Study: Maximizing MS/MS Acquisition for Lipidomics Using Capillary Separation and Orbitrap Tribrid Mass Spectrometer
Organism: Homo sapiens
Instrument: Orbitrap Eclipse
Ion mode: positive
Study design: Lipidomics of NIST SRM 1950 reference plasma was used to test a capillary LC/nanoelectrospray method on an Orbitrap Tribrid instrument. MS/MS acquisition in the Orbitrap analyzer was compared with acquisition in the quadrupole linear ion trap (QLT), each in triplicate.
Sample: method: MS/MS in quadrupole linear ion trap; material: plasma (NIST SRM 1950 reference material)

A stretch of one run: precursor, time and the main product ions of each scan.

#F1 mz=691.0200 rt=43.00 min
>50%: 369.4450 | 15-50%: 356.9181 479.8860 506.9050 507.2490 524.8121 526.8411 548.7550 553.7850 581.0580 | <15%: 109.0810 123.0901 135.0390 161.1480 380.7971 422.8430 456.0441 464.8990 482.9470 521.7781 549.1000 630.8091

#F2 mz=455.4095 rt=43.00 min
>50%: 231.0650 | 15-50%: 71.0880 100.0931 167.1100 399.7361 437.2890 | <15%: 57.0400 97.0510 100.9360 102.1370 111.0400 133.1500 148.9500 184.0921 185.0210 213.0900 357.6991 358.1571 371.7721 385.8630 413.8380 419.1691

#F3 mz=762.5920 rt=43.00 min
>50%: 184.0860 | 15-50%: 185.1010 | <15%: 86.0860 186.0250 762.5870

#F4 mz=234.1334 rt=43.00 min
>50%: 111.1021 155.0280 172.9910 217.1200 | 15-50%: 44.9290 | <15%: 42.9641 59.0420 70.9510 83.0380 85.0791 93.0461 98.9980 101.0561 121.0860 122.1121 129.0330 132.0720 147.0460 150.0681 178.0070 198.9741 206.2060

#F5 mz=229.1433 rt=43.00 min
>50%: 100.0831 | 15-50%: 229.1461 | <15%: 54.9631 56.9230 69.0581 73.0271 83.0370 88.1251 95.0170 97.0980 100.9900 105.0210 108.0180 109.1030 114.0790 115.0181 141.9510 147.0120 150.9650

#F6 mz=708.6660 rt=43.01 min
>50%: 708.6620 | 15-50%: 80.9650 84.9320 135.0480 142.0251 163.0660 183.9860 185.0921 353.9350 356.8790 384.3870 429.9340 472.0720 474.2490 478.3000 494.9231 511.2040 552.9950 606.7090 663.2750 664.2250 672.7150

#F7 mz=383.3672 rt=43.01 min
>50%: 355.7010 | 15-50%: 57.0160 95.0490 147.1020 161.0781 197.0430 213.0060 327.1931 | <15%: 67.1000 68.9181 71.0360 81.0240 83.0051 85.0610 110.9750 135.0680 149.1380 165.1011 175.0331 215.0240 257.0940 267.2531

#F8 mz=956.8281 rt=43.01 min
>50%: 100.0680 102.0620 | 15-50%: 145.1021 252.0050 305.2540 577.6870 606.5380 765.5990 | <15%: 84.9920 96.1111 171.0981 324.0090 382.6911 384.9760 387.0750 549.6620 606.9340 756.5730 810.5910 825.0660 830.8510 844.6090

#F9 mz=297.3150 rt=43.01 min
>50%: 54.9321 227.0670 | 15-50%: 56.9390 68.9731 70.9960 81.0810 83.1090 90.9901 97.0110 225.0320 225.9830 283.0870 | <15%: 73.0800 85.0270 92.9830 95.0291 99.0470 111.1011 132.9611 229.0271 279.2421 280.9850

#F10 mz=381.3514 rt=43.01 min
>50%: 69.0021 81.0481 83.0940 95.1070 121.0530 265.2980 | 15-50%: 54.9541 56.8991 66.9931 71.0381 107.0450 109.0370 111.0761 123.0230 135.0801 149.1970 151.1021 163.0760 165.2050 212.9810 247.2440 | <15%: 239.9950

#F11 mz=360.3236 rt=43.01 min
>50%: 99.0810 | 15-50%: 100.0090 270.0891 | <15%: 54.9560 56.9100 71.0760 80.9920 91.0110 92.9051 94.9700 123.1580 177.0860 226.0910 268.9830 341.3070

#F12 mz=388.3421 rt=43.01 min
>50%: 111.0580 129.0320 147.0390 | 15-50%: 57.0241 71.0690 101.0130 | <15%: 73.0340 73.9231 90.9990 102.1080 133.0230 148.9980 225.9510 227.0950 228.0720 239.0631 240.9311 241.8641 282.1840 285.0420 354.9281 360.9181

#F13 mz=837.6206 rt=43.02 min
>50%: 184.0410 564.4720 | 15-50%: 537.5710 538.6090 552.6210 563.5411 566.4771 578.5980 654.5710 778.6570 | <15%: 70.9820 84.9800 109.0030 185.1050 314.2821 536.4451 549.4800 550.5070 551.4800 564.8970 565.6171 577.4690

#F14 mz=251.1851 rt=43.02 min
>50%: 56.9001 58.9190 101.0500 196.1710 234.1060 235.1241 | 15-50%: 60.0120 98.9780 120.0100 139.9750 149.0441 150.0240 154.0010 206.0911 224.0981 | <15%: 54.9090 136.1141 161.1430 165.1311 210.1431 216.2250 233.7600

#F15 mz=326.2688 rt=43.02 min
>50%: 58.9611 241.9700 | 15-50%: 56.9371 71.0620 | <15%: 54.9360 81.1170 83.0190 88.0020 89.1210 94.9460 117.1350 120.9810 127.0200 138.1171 183.0060 227.9830 253.0070 266.1081 284.0410 284.3540 308.0340 309.1250

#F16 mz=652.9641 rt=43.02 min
>50%: 469.9720 511.8260 553.9870 | 15-50%: 385.7000 427.8000 484.9940 526.9150 585.9460 | <15%: 357.9081 426.2010 442.0220 442.7250 443.0690 468.8481 483.8441 484.5781 512.4130 516.0301 525.9921 553.4810 581.3920 586.3260

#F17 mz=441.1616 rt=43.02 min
>50%: 99.0640 | 15-50%: 352.1400 | <15%: 55.0210 56.9790 135.1091 153.1281 159.0610 356.2170 356.7801 381.3670 398.7290

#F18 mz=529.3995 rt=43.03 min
>50%: 104.0480 184.0240 529.3961 | 15-50%: 511.4550 | <15%: 86.0520 88.9560 103.0990 411.2290

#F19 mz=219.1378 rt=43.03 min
>50%: 100.0640 | 15-50%: 156.0381 | <15%: 54.9941 55.9480 59.0150 83.0950 84.0910 90.0390 100.9770 102.1140 110.9650 112.0160 129.0540 129.9900 137.1600 155.0081 160.0231 173.0631 174.0300 175.9320 199.9080 203.1900

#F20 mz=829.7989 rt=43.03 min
>50%: 571.5690 572.6110 | 15-50%: 184.1080 298.9911 354.9700 524.5510 525.4501 570.5820 | <15%: 95.0971 109.0591 111.0910 181.9591 184.9220 225.0840 239.0471 284.8571 523.5330 525.8660 551.4551 647.4850 648.3640 772.5051

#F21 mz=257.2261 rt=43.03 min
>50%: 56.9610 183.1440 | 15-50%: 54.9281 69.0050 71.0480 80.9590 93.0730 107.0431 108.0430 109.0861 121.1410 133.0080 135.1020 142.1600 147.1530 149.0380 161.0750 172.9960 175.1400 187.1561 211.0430 229.0291

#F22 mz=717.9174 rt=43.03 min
>50%: 386.8030 428.6880 512.8480 607.9870 | 15-50%: 184.0850 356.7060 358.6650 384.7521 400.8200 401.7530 444.0110 467.8850 470.7850 484.9160 485.9571 517.0300 523.7700 545.0240 551.9560 565.9190 566.9041 580.9440

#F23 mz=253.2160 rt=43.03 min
>50%: 56.9420 99.0860 141.1070 197.1340 | 15-50%: 54.9401 68.9680 70.9290 80.9720 95.0630 97.0050 109.1130 122.9970 136.9850 151.0780 155.0320 179.1550 193.1180 225.1590 235.1760 | <15%: 85.0730 121.1461 168.9981

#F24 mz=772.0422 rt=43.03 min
>50%: 148.9510 221.0210 224.8810 239.0070 295.1310 298.9780 369.1171 | 15-50%: 167.0521 184.2010 225.2280 226.9751 285.0910 355.1760 422.8560 464.7760 538.7880 772.0520 | <15%: 90.9280 114.0820 312.9921 506.7411 711.9871

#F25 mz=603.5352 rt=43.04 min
>50%: 603.5370 | 15-50%: 81.0900 95.0671 | <15%: 66.9771 69.0430 70.9940 83.0130 85.0970 93.0320 107.0430 109.0890 111.0810 121.1640 123.0481 135.0070 149.1920 151.1770 165.0691 247.2861 263.2410 265.2570 339.2930

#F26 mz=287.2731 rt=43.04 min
>50%: 69.0180 81.0100 95.0640 99.0420 109.0770 121.0341 135.1440 147.1590 161.0890 175.1251 269.1380 | 15-50%: 55.0270 56.9920 83.0051 93.1070 105.1370 107.0441 119.0220 123.0911 133.0920 149.0910 163.1910

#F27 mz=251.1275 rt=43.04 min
>50%: 58.9271 | 15-50%: 56.8931 98.9601 149.0820 | <15%: 67.0070 94.9461 104.9690 109.0290 117.0230 119.9801 121.0970 122.9690 135.1310 153.0810 163.0060 167.0730 174.9251 177.0090 191.1290 195.1551 209.1210 233.0910

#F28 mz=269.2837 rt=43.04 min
>50%: 99.0930 | 15-50%: 54.9470 56.9580 | <15%: 68.9891 70.9971 80.9451 83.0460 85.0790 95.0950 107.0750 109.1200 111.0831 120.9950 125.0460 153.0520 166.9511 181.0481 185.0721 195.1070 213.2040 241.1091 251.0940

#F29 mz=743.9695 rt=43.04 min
>50%: 496.7711 511.8741 538.8831 620.9250 | 15-50%: 384.7331 399.7150 412.7830 427.7391 454.7401 469.5690 510.8930 | <15%: 184.0000 356.3581 441.7140 468.7420 469.9700 496.1021 512.7620 525.8271 539.4601 552.5701 578.8190

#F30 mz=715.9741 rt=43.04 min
>50%: 384.7150 426.7570 510.9341 578.9191 606.0311 | 15-50%: 356.7250 400.7860 441.7791 468.7251 469.1411 472.8080 483.9620 514.7440 515.7820 542.7940 543.1891 564.7681 591.9041 715.9741 | <15%: 399.9500 426.0010 563.8281

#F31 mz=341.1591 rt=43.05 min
>50%: 72.9061 91.0301 99.0461 | 15-50%: 56.9890 325.1820 | <15%: 54.9240 68.9960 71.0851 75.0050 83.0640 84.9650 92.9890 95.0651 123.0811 163.0671 182.1330 269.0880 281.1370 285.2080 298.9540 323.1851 324.8210

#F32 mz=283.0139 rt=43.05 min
>50%: 142.0240 | 15-50%: 88.0490 | <15%: 54.9790 57.0321

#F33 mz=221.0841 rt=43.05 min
>50%: 148.9910 | 15-50%: 73.0510 91.0510 | <15%: 44.9210 57.0361 69.0070 74.9950 83.0590 91.9460 93.0680 95.0370 107.1111 109.0990 111.0281 121.0690 135.0150 139.0620 144.9870 163.0591 177.1040 181.0530 208.9590

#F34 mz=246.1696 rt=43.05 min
>50%: 69.0301 115.0161 | 15-50%: 54.9581 83.0640 96.9460 111.0981 140.9421 146.9831 161.8720 162.1790 168.9500 190.0781 218.0081 228.1100 | <15%: 81.0581 84.9450 108.0361 109.0710 160.9690 165.1460 185.9820 229.0060

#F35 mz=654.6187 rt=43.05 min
>50%: 369.3750 554.8911 | 15-50%: 147.1401 386.7021 428.6680 470.8250 512.8580 527.8540 555.2090 581.3780 637.2340 | <15%: 94.9420 109.0751 122.8570 161.0090 175.1500 311.2180 429.0981 444.1541 485.8070 528.2460 587.0090

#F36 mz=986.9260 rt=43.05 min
>50%: 338.3771 369.3010 | 15-50%: 81.0560 102.0780 135.1760 167.1840 303.2590 337.8960 573.4090 617.6760 622.3060 778.7880 | <15%: 83.0201 428.9460 462.6971 487.1110 531.8181 593.6381 598.4470 659.4740 762.6841 881.8840

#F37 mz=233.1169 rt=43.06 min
>50%: 56.9810 | 15-50%: 58.9681 79.0560 81.0651 93.0580 105.0510 107.1390 109.1370 121.0930 135.0210 149.0391 158.9811 163.0820 172.9950 177.0621 178.0981 186.9960 191.1920 215.1310 | <15%: 69.0161 119.0671 204.8860

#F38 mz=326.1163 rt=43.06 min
>50%: 59.0200 241.9040 | 15-50%: 57.0020 88.0150 120.9991 183.1170 | <15%: 44.9350 61.8930 69.0141 71.0220 84.9870 95.0180 111.0501 117.0340 142.0400 175.0070 185.1281 253.0650 266.1700 281.1370 284.1270 309.2450

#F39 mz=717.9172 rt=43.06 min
>50%: 183.9440 | 15-50%: 427.4560 428.8931 430.0561 486.8340 511.0240 513.8570 525.0110 553.0380 582.0131 609.0110 659.0060 | <15%: 384.7840 442.8400 468.6831 469.8160 472.1230 497.0250 512.0120 513.0470 524.5450 619.9781

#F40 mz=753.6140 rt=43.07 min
>50%: 184.0470 | 15-50%: 184.9680 | <15%: 86.0560 124.9421 185.9641 570.5950

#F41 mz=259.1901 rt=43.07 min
>50%: 56.9490 100.9640 109.0470 121.0960 123.1010 147.0220 175.1350 217.0290 | 15-50%: 54.9761 68.9800 83.0460 95.0230 105.0690 110.9861 118.8930 129.0460 133.0690 160.9751 163.0531 189.2450 203.1810 241.0971

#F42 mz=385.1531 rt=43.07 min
>50%: 225.0791 226.9680 241.1490 301.0551 | 15-50%: 73.0560 91.0261 149.0380 166.9921 221.1030 223.0950 226.1360 239.0300 297.1270 298.0481 298.9590 359.0060 | <15%: 74.0340 98.9350 151.0140 168.9970 228.9140 369.2400

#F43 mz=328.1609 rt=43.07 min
>50%: 220.9810 239.1230 328.1591 | 15-50%: 225.0961 | <15%: 57.0670 70.9700 73.0121 74.0020 85.1111 88.0870 91.0540 95.0560 96.9500 99.0340 102.0320 127.0391 163.1100 226.9301 234.0670 238.1970 269.1341 311.1591

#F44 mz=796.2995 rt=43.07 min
>50%: 184.0051 | <15%: 86.1100 102.0411 104.0961 185.0310 523.4140 537.6180 553.0830 737.6560

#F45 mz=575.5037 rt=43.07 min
>50%: 81.0321 83.0781 95.0210 109.1030 | 15-50%: 67.0611 69.0601 71.0330 97.0540 107.0930 111.0680 121.0051 123.1420 135.0750 137.0620 239.1880 263.2710 | <15%: 93.1080 119.0370 149.1130 163.0740 265.0480 313.2430

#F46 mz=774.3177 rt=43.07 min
>50%: 384.7690 426.7680 510.9910 514.7841 542.9771 578.8970 605.9871 716.0290 | 15-50%: 146.9301 184.0890 315.2770 316.3240 400.8510 441.8221 469.0040 483.7300 526.8240 564.8400 571.5031 591.8560 593.5320 | <15%: 399.8830

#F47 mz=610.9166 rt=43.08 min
>50%: 354.9810 356.0991 | 15-50%: 239.1830 468.8051 510.8820 | <15%: 72.9510 91.0580 221.1580 222.0330 240.0730 285.0691 285.8011 298.9611 299.9530 379.0660 416.0530 426.7080 441.8000 477.8670 483.8890 505.0670 514.7630

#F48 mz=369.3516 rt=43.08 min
>50%: 111.0520 129.0081 | 15-50%: 57.0350 71.0270 72.9881 91.0281 101.0910 147.0641 284.9940 355.0820 357.7480 | <15%: 54.9891 95.0920 109.0910 148.1201 148.9940 150.9840 161.0471 162.0670 167.0251 268.9991 301.0551

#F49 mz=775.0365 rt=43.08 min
>50%: 315.2860 | 15-50%: 314.2990 467.8940 509.8470 513.8441 577.9490 714.9401 | <15%: 183.9720 239.0620 355.8040 383.9770 398.8660 424.8460 425.8200 440.7550 482.8330 514.8010 541.7141 542.0530 551.8480 590.9191 605.0530

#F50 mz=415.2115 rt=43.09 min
>50%: 119.0751 120.0981 | <15%: 56.8940 71.1010 73.0161 73.9840 85.1011 87.9600 91.0370 92.0610 100.9751 102.0950 111.0500 123.0730 129.0350 151.0840 202.1820 255.2950 299.0680 327.1931 345.1090 346.0200

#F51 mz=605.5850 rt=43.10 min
>50%: 299.3170 346.3830 570.6650 | 15-50%: 67.0440 69.0370 81.0620 83.0900 95.0250 97.0581 111.0970 135.1210 264.2330 265.2531 | <15%: 71.0231 96.0200 123.1230 137.1010 151.0670 272.3051 457.6810 476.2640 521.7480

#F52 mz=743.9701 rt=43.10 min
>50%: 286.3200 | 15-50%: 183.9411 414.8540 456.7421 498.8790 513.7441 540.8260 580.7451 622.8931 | <15%: 370.2111 413.8450 429.8271 470.7160 471.8020 472.5441 485.7850 527.7571 545.3821 562.8981 622.0190 625.3050 703.9420

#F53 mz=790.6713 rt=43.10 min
>50%: 184.0831 | 15-50%: 185.0271 | <15%: 86.0550 124.9060 142.1240 186.0910 649.3730 649.6980 790.6700

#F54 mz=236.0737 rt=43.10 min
>50%: 140.9220 219.0280 | 15-50%: 56.9890 94.9880 104.1061 180.0721 | <15%: 55.9360 58.0220 59.0450 70.9630 74.0470 76.9241 102.0970 104.9350 120.9720 124.0441 132.9900 135.0731 143.0291 175.1240 179.1041 218.1290

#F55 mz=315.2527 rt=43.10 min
>50%: 121.0471 139.1521 203.0950 | 15-50%: 54.9860 56.9621 68.9950 71.0861 81.0640 91.0741 92.0551 93.0530 149.0200 185.0880 226.1210 | <15%: 55.9410 82.0161 94.9400 149.9901 151.0101 187.1330 225.1180 227.0350

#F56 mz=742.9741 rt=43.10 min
>50%: 510.8670 537.8751 619.9900 | 15-50%: 184.1461 411.7851 426.9570 453.9670 468.7560 495.8481 619.5690 | <15%: 355.7531 383.8170 398.6641 438.2951 467.6790 483.0320 509.7820 524.8810 537.5150 538.3470 577.6520 700.9810

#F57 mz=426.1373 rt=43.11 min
>50%: 355.7111 | <15%: 56.9440 70.9980 88.0200 99.0320 100.9941 184.1710 218.7911 228.9830 271.0521 340.1991 349.0321 354.7940 356.4320 366.1960 369.8380 373.2201 384.0000 384.7530 397.7650 401.7210 408.4910

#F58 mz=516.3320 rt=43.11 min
>50%: 119.0640 355.2790 | 15-50%: 85.0700 134.8601 327.3010 | <15%: 56.9230 73.9700 89.9431 127.0260 133.0940 197.0121 256.8890 281.1410 389.2540 392.3830 404.2020 415.1700 443.2910 473.2120 480.9010 481.4451 498.3760

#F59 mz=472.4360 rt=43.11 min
>50%: 102.0980 231.0860 356.9340 | 15-50%: 80.9500 85.0300 87.9950 196.8370 334.7700 356.4301 374.8310 375.7810 384.6820 402.8340 440.1150 | <15%: 111.1031 144.9300 200.9200 213.1670 302.1490 358.7850 402.3470 455.3681

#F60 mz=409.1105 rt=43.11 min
>50%: 228.9330 271.0161 | <15%: 56.9760 59.0421 69.0260 70.9840 81.0330 95.0140 101.0110 123.1110 231.0020 246.8650 262.7150 287.1340 333.3191 349.0871 352.4091 352.9521 355.1411 356.8560 381.1060 391.3040

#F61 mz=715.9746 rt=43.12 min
>50%: 384.7540 385.6801 427.7900 442.7930 469.6850 511.9700 515.8170 580.0630 606.9960 | 15-50%: 382.6980 426.5150 426.9000 440.7000 442.3390 468.7121 470.0580 485.1171 494.7320 521.1530 522.8091 564.9590 592.9440

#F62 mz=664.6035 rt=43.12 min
>50%: 496.3521 540.9291 552.3281 608.4761 | 15-50%: 369.4030 401.7690 414.6650 429.9980 440.2131 456.8940 471.7350 495.3311 498.9991 513.7911 551.3140 622.7980 | <15%: 386.6850 415.0020 439.1130 470.7360 496.7621 527.9000

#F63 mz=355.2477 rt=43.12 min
>50%: 72.9631 91.0340 286.0180 | 15-50%: 56.9480 73.9811 92.0280 250.0541 268.1060 269.9540 285.0451 | <15%: 57.9680 71.0561 82.9670 84.9731 88.0370 109.9820 149.0820 161.0300 171.0651 177.0190 249.0720 268.8031
